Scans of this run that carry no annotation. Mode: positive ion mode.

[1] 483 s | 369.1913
strong (>30%): 111.081 125.060 351.182 369.196
medium (5-30%): 81.070 93.070 95.049 95.086 97.065 105.070 107.086 109.065 119.086 121.065 123.081 131.085 133.101 135.080 139.076 147.081 149.096 151.076 161.096 169.086 177.091 195.102 217.123 241.123 259.133 273.147 277.144 291.159 301.143 319.156 333.171 334.173

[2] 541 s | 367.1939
strong (>30%): 79.055 81.070 93.070 95.086 97.065 105.070 107.086 109.065 109.101 111.081 119.086 133.101 139.076 145.101 155.107 171.101 367.193
medium (5-30%): 91.054 95.049 121.065 121.101 123.080 131.086 133.065 135.080 137.096 147.081 149.096 157.101 171.117 173.096 173.133 187.112 191.107 332.194 350.204

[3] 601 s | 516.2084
strong (>30%): 81.070 85.065 91.054 93.070 95.049 95.086 97.065 104.107 105.070 107.086 109.065 109.102 119.086 121.065 121.101 123.081 131.086 133.101 135.081 135.117 143.085 145.101 147.117 149.096 151.076 155.107 159.117 161.096 163.112 165.091 171.117 175.112 184.073 185.133 199.112 201.128

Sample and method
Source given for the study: Ocean Environmental Samples
MS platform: Q Exactive
Study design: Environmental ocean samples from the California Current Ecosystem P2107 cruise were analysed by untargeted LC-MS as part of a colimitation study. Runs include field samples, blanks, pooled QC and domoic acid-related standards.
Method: Q Exactive
Data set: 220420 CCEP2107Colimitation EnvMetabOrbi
